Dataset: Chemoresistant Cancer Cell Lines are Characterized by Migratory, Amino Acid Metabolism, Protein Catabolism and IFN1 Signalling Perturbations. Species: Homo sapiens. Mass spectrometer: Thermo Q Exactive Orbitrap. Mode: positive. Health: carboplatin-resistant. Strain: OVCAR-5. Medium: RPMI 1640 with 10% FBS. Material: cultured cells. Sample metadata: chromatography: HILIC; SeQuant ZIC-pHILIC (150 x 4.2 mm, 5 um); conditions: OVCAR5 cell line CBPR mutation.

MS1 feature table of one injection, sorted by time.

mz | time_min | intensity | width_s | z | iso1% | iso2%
144.960 | 17.07 | 1.5e6 | 8 | - | - | -
145.007 | 17.07 | 7.0e5 | 8 | - | - | -
148.061 | 17.12 | 6.6e5 | 20 | - | - | -
165.088 | 17.13 | 8.1e5 | 89 | - | - | -
305.098 | 17.15 | 2.4e6 | 11 | 1 | 17 | -
508.003 | 17.16 | 3.6e6 | 62 | 1 | 17 | -
442.146 | 17.16 | 5.6e5 | 11 | - | - | -
178.059 | 17.18 | 1.1e6 | 23 | - | - | -
146.964 | 17.19 | 5.9e5 | 6 | - | - | -
525.029 | 17.19 | 5.6e5 | 37 | - | - | -
170.092 | 17.24 | 2.0e6 | 91 | - | - | -
323.011 | 17.24 | 1.2e6 | 16 | - | - | -
431.934 | 17.24 | 9.0e5 | 22 | - | - | -
677.069 | 17.25 | 1.1e6 | 13 | 1 | 40 | 65
484.276 | 17.25 | 8.1e5 | 17 | - | - | -
198.097 | 17.27 | 2.9e6 | 16 | - | - | -
675.072 | 17.27 | 1.4e6 | 15 | - | - | -
618.199 | 17.27 | 1.1e6 | 12 | - | - | -
160.181 | 17.27 | 7.7e5 | 132 | - | - | -
674.071 | 17.27 | 7.2e5 | 15 | - | - | -
635.140 | 17.29 | 1.3e6 | 15 | 1 | 31 | -
746.097 | 17.29 | 7.2e5 | 16 | - | - | -
711.936 | 17.29 | 6.5e5 | 14 | - | - | -
414.140 | 17.29 | 5.8e5 | 19 | - | - | -
712.221 | 17.29 | 5.5e5 | 11 | - | - | -
144.939 | 17.30 | 7.3e5 | 6 | - | - | -
206.055 | 17.32 | 1.0e6 | 22 | - | - | -
676.071 | 17.32 | 7.6e5 | 18 | - | - | -
399.143 | 17.32 | 6.7e5 | 15 | - | - | -
212.116 | 17.32 | 5.6e5 | 11 | - | - | -
214.100 | 17.33 | 8.1e5 | 25 | - | - | -
472.376 | 17.33 | 5.9e5 | 28 | - | - | -
193.095 | 17.33 | 5.7e5 | 19 | - | - | -
315.152 | 17.35 | 8.1e5 | 18 | - | - | -
177.051 | 17.36 | 1.1e6 | 11 | - | - | -
331.755 | 17.36 | 6.1e5 | 54 | - | - | -
144.963 | 17.39 | 2.0e6 | 5 | - | - | -
147.004 | 17.39 | 7.8e5 | 13 | - | - | -
146.996 | 17.39 | 7.6e5 | 37 | - | - | -
134.045 | 17.39 | 6.3e5 | 16 | - | - | -
238.915 | 17.41 | 1.0e6 | 140 | - | - | -
262.907 | 17.42 | 8.5e5 | 27 | - | - | -
196.884 | 17.44 | 1.2e6 | 102 | - | - | -
144.935 | 17.44 | 9.4e5 | 22 | - | - | -
257.151 | 17.44 | 7.8e5 | 49 | - | - | -
276.196 | 17.45 | 1.3e6 | 112 | - | - | -
502.711 | 17.45 | 7.5e5 | 23 | - | - | -
132.065 | 17.45 | 7.3e5 | 70 | - | - | -
291.082 | 17.45 | 5.7e5 | 15 | - | - | -
186.912 | 17.47 | 9.8e5 | 22 | - | - | -
226.904 | 17.47 | 5.5e5 | 19 | - | - | -
132.102 | 17.51 | 1.8e6 | 366 | - | - | -
144.966 | 17.51 | 1.8e6 | 31 | - | - | -
331.254 | 17.51 | 1.2e6 | 12 | - | - | -
146.964 | 17.51 | 7.7e5 | 6 | - | - | -
618.323 | 17.51 | 6.7e5 | 17 | - | - | -
272.233 | 17.51 | 6.5e5 | 18 | - | - | -
398.168 | 17.53 | 1.1e6 | 95 | - | - | -
104.071 | 17.53 | 1.1e6 | 33 | - | - | -
209.165 | 17.53 | 6.4e5 | 74 | - | - | -
391.284 | 17.54 | 7.3e5 | 31 | - | - | -
145.032 | 17.54 | 5.9e5 | 9 | - | - | -
144.963 | 17.56 | 9.5e5 | 4 | - | - | -
308.091 | 17.57 | 3.2e6 | 87 | - | - | -
617.822 | 17.59 | 1.4e6 | 6 | - | - | -
323.850 | 17.59 | 1.2e6 | 72 | - | - | -
337.172 | 17.60 | 3.2e6 | 27 | - | - | -
145.002 | 17.62 | 3.0e6 | 6 | - | - | -
147.000 | 17.62 | 1.3e6 | 7 | - | - | -
106.086 | 17.67 | 2.6e6 | 46 | - | - | -
400.244 | 17.67 | 5.8e5 | 31 | - | - | -
145.979 | 17.68 | 2.6e6 | 245 | - | - | -
175.119 | 17.68 | 1.1e6 | 79 | - | - | -
277.103 | 17.68 | 5.6e5 | 9 | - | - | -
147.978 | 17.70 | 1.4e6 | 259 | - | - | -
238.038 | 17.70 | 5.5e5 | 7 | - | - | -
195.106 | 17.73 | 1.4e6 | 24 | - | - | -
277.229 | 17.73 | 7.5e5 | 38 | - | - | -
618.323 | 17.73 | 5.8e5 | 10 | - | - | -
145.004 | 17.74 | 1.3e6 | 5 | - | - | -
152.585 | 17.74 | 7.3e5 | 10 | - | - | -
283.818 | 17.76 | 1.5e6 | 123 | - | - | -
340.217 | 17.76 | 7.7e5 | 205 | - | - | -
285.817 | 17.76 | 6.6e5 | 90 | - | - | -
276.728 | 17.79 | 1.8e6 | 124 | - | - | -
696.537 | 17.79 | 1.5e6 | 249 | - | - | -
288.253 | 17.79 | 9.6e5 | 101 | - | - | -
146.964 | 17.79 | 8.4e5 | 15 | - | - | -
116.071 | 17.80 | 9.2e5 | 63 | - | - | -
147.001 | 17.80 | 8.9e5 | 9 | - | - | -
617.947 | 17.83 | 2.0e6 | 10 | - | - | -
405.190 | 17.85 | 1.1e6 | 36 | - | - | -
263.087 | 17.89 | 7.6e5 | 11 | - | - | -
249.072 | 17.91 | 1.0e6 | 11 | - | - | -
697.539 | 17.93 | 8.5e5 | 45 | - | - | -
144.992 | 17.94 | 3.0e6 | 110 | - | - | -
144.934 | 17.96 | 8.4e5 | 14 | - | - | -
123.955 | 17.97 | 5.5e5 | 52 | - | - | -
144.928 | 18.00 | 1.7e6 | 22 | - | - | -
164.981 | 18.00 | 7.6e5 | 54 | - | - | -
146.996 | 18.02 | 6.6e5 | 16 | - | - | -
180.904 | 18.02 | 6.3e5 | 23 | - | - | -
498.401 | 18.02 | 6.2e5 | 68 | - | - | -
139.018 | 18.03 | 6.6e5 | 37 | - | - | -
681.516 | 18.05 | 1.2e6 | 187 | - | - | -
706.082 | 18.05 | 6.8e5 | 24 | - | - | -
145.005 | 18.06 | 1.7e6 | 5 | - | - | -
147.003 | 18.06 | 7.2e5 | 14 | - | - | -
244.878 | 18.08 | 6.5e5 | 14 | - | - | -
455.349 | 18.09 | 2.1e6 | 249 | - | - | -
227.677 | 18.09 | 1.0e6 | 40 | - | - | -
711.936 | 18.11 | 6.1e5 | 8 | - | - | -
144.937 | 18.12 | 9.5e5 | 90 | - | - | -
705.939 | 18.12 | 7.9e5 | 10 | - | - | -
341.764 | 18.14 | 1.9e6 | 133 | - | - | -
112.087 | 18.14 | 1.6e6 | 282 | - | - | -
265.112 | 18.14 | 1.4e6 | 101 | - | - | -
146.992 | 18.14 | 1.3e6 | 152 | - | - | -
146.990 | 18.15 | 1.4e6 | 59 | - | - | -
162.985 | 18.15 | 1.1e6 | 81 | - | - | -
212.897 | 18.15 | 1.1e6 | 66 | - | - | -
300.204 | 18.15 | 5.7e5 | 24 | - | - | -
94.930 | 18.17 | 1.3e6 | 6 | - | - | -
145.005 | 18.17 | 1.2e6 | 6 | - | - | -
121.958 | 18.17 | 9.2e5 | 67 | - | - | -
146.961 | 18.17 | 5.6e5 | 6 | - | - | -
144.998 | 18.19 | 1.9e6 | 10 | - | - | -
189.179 | 18.19 | 9.5e5 | 130 | - | - | -
146.996 | 18.19 | 8.5e5 | 6 | - | - | -
188.116 | 18.19 | 6.1e5 | 14 | - | - | -
144.994 | 18.20 | 2.9e6 | 262 | - | - | -
617.948 | 18.20 | 1.2e6 | 11 | - | - | -
453.845 | 18.22 | 1.9e6 | 125 | - | - | -
841.947 | 18.23 | 5.7e5 | 9 | - | - | -
145.027 | 18.26 | 9.1e5 | 19 | - | - | -
471.375 | 18.29 | 2.6e6 | 216 | - | - | -
328.841 | 18.29 | 1.6e6 | 132 | - | - | -
617.697 | 18.29 | 6.2e5 | 5 | - | - | -
144.963 | 18.32 | 1.6e6 | 10 | - | - | -
144.959 | 18.35 | 1.5e6 | 11 | - | - | -
146.996 | 18.35 | 8.4e5 | 8 | - | - | -
229.181 | 18.38 | 6.2e5 | 29 | - | - | -
934.001 | 18.46 | 5.7e5 | 6 | - | - | -
259.025 | 18.48 | 1.6e6 | 83 | - | - | -
96.928 | 18.51 | 1.5e6 | 10 | - | - | -
618.199 | 18.57 | 1.2e6 | 24 | - | - | -
144.934 | 18.57 | 7.4e5 | 5 | - | - | -
146.996 | 18.57 | 6.3e5 | 20 | - | - | -
705.797 | 18.57 | 5.5e5 | 5 | - | - | -
706.368 | 18.58 | 7.0e5 | 19 | - | - | -
145.027 | 18.60 | 8.6e5 | 60 | - | - | -
356.279 | 18.64 | 6.4e5 | 76 | - | - | -
618.323 | 18.66 | 8.1e5 | 18 | - | - | -
192.139 | 18.67 | 7.4e5 | 42 | - | - | -
198.923 | 18.69 | 8.8e5 | 29 | - | - | -
618.449 | 18.69 | 8.4e5 | 6 | - | - | -
268.946 | 18.72 | 2.2e6 | 17 | - | - | -
145.001 | 18.72 | 1.4e6 | 10 | - | - | -
243.981 | 18.72 | 9.8e5 | 58 | - | - | -
617.823 | 18.72 | 8.7e5 | 12 | - | - | -
147.000 | 18.72 | 6.6e5 | 11 | - | - | -
146.956 | 18.72 | 5.7e5 | 5 | - | - | -
96.928 | 18.73 | 2.8e6 | 13 | - | - | -
210.061 | 18.73 | 1.7e6 | 11 | - | - | -
140.918 | 18.73 | 5.7e5 | 57 | - | - | -
176.869 | 18.73 | 5.6e5 | 5 | - | - | -
617.947 | 18.75 | 1.1e6 | 15 | - | - | -
146.968 | 18.76 | 1.0e6 | 107 | - | - | -
706.082 | 18.76 | 1.0e6 | 7 | - | - | -
252.048 | 18.78 | 1.7e6 | 63 | - | - | -
145.005 | 18.78 | 1.0e6 | 8 | - | - | -
352.752 | 18.78 | 6.5e5 | 11 | - | - | -
214.840 | 18.79 | 1.4e6 | 10 | - | - | -
144.962 | 18.79 | 1.2e6 | 27 | - | - | -
146.961 | 18.81 | 6.8e5 | 8 | - | - | -
144.939 | 18.81 | 5.7e5 | 12 | - | - | -
412.755 | 18.81 | 5.6e5 | 12 | - | - | -
268.808 | 18.82 | 2.9e6 | 12 | - | - | -
350.754 | 18.82 | 1.8e6 | 11 | - | - | -
298.814 | 18.82 | 1.0e6 | 51 | - | - | -
306.902 | 18.84 | 1.1e6 | 17 | - | - | -
493.301 | 18.84 | 8.7e5 | 46 | - | - | -
270.806 | 18.84 | 8.3e5 | 11 | - | - | -
411.189 | 18.86 | 2.0e6 | 71 | - | - | -
180.872 | 18.90 | 1.1e6 | 36 | - | - | -
145.001 | 18.92 | 1.8e6 | 5 | - | - | -
414.743 | 18.92 | 9.7e5 | 31 | - | - | -
147.000 | 18.92 | 8.7e5 | 5 | - | - | -
540.744 | 18.93 | 1.0e6 | 28 | - | - | -
174.896 | 18.93 | 8.6e5 | 85 | - | - | -
472.322 | 18.93 | 7.5e5 | 11 | - | - | -
114.092 | 18.95 | 1.8e6 | 29 | - | - | -
216.868 | 18.95 | 1.1e6 | 70 | - | - | -
378.786 | 18.96 | 2.0e6 | 37 | - | - | -
144.966 | 18.96 | 1.4e6 | 37 | - | - | -
440.787 | 18.96 | 1.2e6 | 36 | - | - | -
146.996 | 18.98 | 6.3e5 | 9 | - | - | -
265.131 | 18.99 | 3.3e6 | 57 | 1 | 15 | -
718.470 | 18.99 | 1.6e6 | 60 | - | - | -
370.753 | 18.99 | 1.3e6 | 35 | - | - | -
